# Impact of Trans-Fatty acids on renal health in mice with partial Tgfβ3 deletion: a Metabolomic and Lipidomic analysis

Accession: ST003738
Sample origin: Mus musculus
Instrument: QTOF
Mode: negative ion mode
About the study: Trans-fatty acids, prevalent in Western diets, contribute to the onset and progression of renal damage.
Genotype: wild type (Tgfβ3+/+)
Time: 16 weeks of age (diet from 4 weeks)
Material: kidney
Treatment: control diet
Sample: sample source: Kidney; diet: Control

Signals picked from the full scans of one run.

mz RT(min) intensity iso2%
812.541 13.23 1.5e3 -
473.400 13.23 1.1e3 -
258.915 13.23 1.0e3 -
688.492 13.25 3.2e3 -
650.348 13.25 1.1e3 -
534.021 13.26 2.6e3 -
138.907 13.26 1.2e3 -
671.030 13.26 1.0e3 -
813.545 13.28 1.1e3 -
875.145 13.30 1.4e3 -
942.546 13.31 2.0e3 39
773.581 13.33 3.2e3 -
893.086 13.33 1.8e3 -
892.530 13.35 1.3e3 -
666.068 13.35 1.0e3 -
898.484 13.36 1.1e3 -
877.552 13.38 1.7e3 -
954.102 13.38 1.1e3 -
896.080 13.38 1.0e3 -
682.058 13.41 1.8e3 -
652.475 13.43 1.7e3 -
664.449 13.43 1.6e3 -
572.482 13.45 3.5e3 -
908.535 13.45 2.5e3 -
310.965 13.45 2.4e3 -
749.415 13.45 1.4e3 -
895.083 13.45 1.3e3 -
248.965 13.45 1.1e3 -
663.368 13.45 1.1e3 -
829.486 13.45 1.1e3 -
793.503 13.46 2.8e3 -
892.086 13.46 2.6e3 -
650.498 13.46 1.7e3 -
774.511 13.46 1.5e3 -
877.513 13.46 1.4e3 -
890.117 13.46 1.3e3 -
666.446 13.46 1.2e3 -
670.029 13.48 1.8e3 -
661.371 13.48 1.6e3 -
679.432 13.48 1.6e3 -
207.975 13.48 1.1e3 -
894.083 13.50 2.1e3 -
110.979 13.50 2.0e3 -
574.481 13.50 1.2e3 -
789.531 13.51 2.0e3 -
494.878 13.51 1.1e3 -
761.581 13.53 3.2e3 -
137.899 13.53 1.1e3 -
795.518 13.53 1.0e3 -
844.532 13.55 2.8e3 -
607.041 13.55 2.7e3 -
784.548 13.56 1.7e3 -
951.518 13.56 1.5e3 -
740.086 13.56 1.1e3 -
99.945 13.58 1.3e3 -
821.536 13.58 1.1e3 -
953.106 13.58 1.0e3 -
873.159 13.60 1.2e3 -
122.931 13.60 1.2e3 -
747.512 13.61 1.9e3 -
791.589 13.61 1.3e3 -
952.106 13.63 1.2e3 -
779.555 13.63 1.1e3 -
754.077 13.65 3.8e3 -
888.120 13.65 2.2e3 -
831.094 13.65 1.6e3 -
221.974 13.65 1.3e3 -
243.890 13.65 1.3e3 -
990.030 13.66 1.7e3 -
520.755 13.68 1.8e3 -
893.459 13.68 1.7e3 -
995.493 13.68 1.6e3 -
840.531 13.70 3.7e3 -
922.485 13.70 1.6e3 59
975.420 13.70 1.5e3 -
902.529 13.71 3.6e3 24
898.483 13.71 3.4e3 -
1064.478 13.71 3.0e3 76
1013.522 13.71 2.2e3 -
976.424 13.71 2.1e3 60
1055.533 13.71 1.6e3 -
1109.472 13.71 1.5e3 -
1132.464 13.71 1.5e3 -
912.438 13.71 1.5e3 -
1054.519 13.71 1.3e3 -
921.555 13.71 1.3e3 -
838.560 13.71 1.2e3 -
1037.491 13.71 1.1e3 -
150.963 13.71 1.0e3 -
980.513 13.73 3.4e3 -
744.497 13.73 2.1e3 -
892.468 13.73 1.5e3 -
936.507 13.73 1.3e3 -
327.233 13.75 1.3e3 -
900.567 13.75 1.3e3 -
110.981 13.76 2.6e3 -
221.025 13.76 1.8e3 -
1048.500 13.76 1.4e3 -
521.256 13.76 1.3e3 -
860.458 13.76 1.1e3 -
965.532 13.78 1.2e3 -
916.540 13.78 1.1e3 -
793.536 13.78 1.1e3 -
964.542 13.80 1.3e3 -
105.014 13.81 2.4e3 -
1045.935 13.81 2.1e3 -
810.546 13.81 1.6e3 -
900.486 13.83 1.2e3 -
925.442 13.85 1.2e3 -
953.428 13.85 1.2e3 -
150.009 13.85 1.1e3 -
128.997 13.85 1.1e3 -
951.420 13.86 2.2e3 -
720.496 13.86 1.6e3 -
860.438 13.86 1.2e3 -
859.433 13.86 1.0e3 -
949.492 13.88 1.6e3 -
932.511 13.88 1.3e3 -
838.433 13.88 1.1e3 -
1020.412 13.88 1.0e3 -
979.507 13.90 2.8e3 -
980.937 13.90 2.4e3 -
743.541 13.90 2.2e3 -
303.233 13.90 1.6e3 -
1041.485 13.90 1.6e3 -
886.505 13.90 1.5e3 -
954.428 13.90 1.3e3 -
869.457 13.91 2.2e3 -
950.490 13.91 2.0e3 -
868.465 13.91 1.9e3 -
872.479 13.91 1.4e3 -
882.431 13.91 1.2e3 -
1000.942 13.91 1.0e3 -
888.442 13.93 1.4e3 -
939.538 13.93 1.3e3 -
1031.532 13.93 1.2e3 -
952.424 13.95 2.7e3 -
1000.517 13.95 1.8e3 -
854.525 13.95 1.4e3 -
1017.483 13.95 1.4e3 -
836.479 13.95 1.3e3 -
989.517 13.95 1.2e3 -
971.495 13.95 1.1e3 -
255.233 13.95 1.1e3 -
352.854 13.96 1.6e3 -
937.608 13.96 1.5e3 -
1000.042 13.96 1.4e3 -
1023.535 13.96 1.2e3 -
816.533 13.98 2.3e3 54
736.549 13.98 1.8e3 -
1023.047 13.98 1.1e3 -
878.526 14.00 2.3e3 -
1040.480 14.00 2.0e3 -
1030.520 14.00 1.3e3 -
963.537 14.01 1.8e3 -
225.006 14.01 1.2e3 -
1042.484 14.03 1.3e3 -
784.504 14.05 3.9e3 -
948.490 14.05 2.8e3 -
938.535 14.05 2.1e3 -
708.496 14.05 1.1e3 -
962.535 14.06 3.2e3 -
758.499 14.06 2.3e3 -
819.540 14.06 2.0e3 -
1085.472 14.06 1.2e3 -
683.444 14.06 1.2e3 -
584.526 14.08 2.6e3 -
104.929 14.10 1.1e3 -
90.998 14.11 2.0e3 -
915.447 14.11 1.6e3 -
906.110 14.11 1.4e3 -
927.423 14.11 1.2e3 -
165.939 14.13 2.4e3 -
916.444 14.13 1.8e3 53
948.153 14.13 1.5e3 -
159.894 14.13 1.3e3 -
900.573 14.13 1.1e3 -
145.898 14.13 1.0e3 -
199.900 14.15 2.4e3 -
811.564 14.15 1.4e3 -
1016.480 14.15 1.3e3 -
740.086 14.15 1.2e3 -
163.923 14.16 2.9e3 -
373.956 14.16 2.1e3 -
804.479 14.16 1.9e3 -
158.984 14.16 1.5e3 -
1036.551 14.16 1.4e3 -
1018.486 14.16 1.1e3 -
823.567 14.18 3.8e3 -
962.137 14.18 2.0e3 -
1013.050 14.18 2.0e3 -
131.951 14.18 1.3e3 -
166.866 14.18 1.1e3 -
194.989 14.18 1.0e3 -
952.490 14.20 1.4e3 -
893.087 14.20 1.2e3 -
99.945 14.20 1.1e3 -
255.010 14.23 1.3e3 -
328.957 14.23 1.2e3 -
447.978 14.23 1.2e3 -
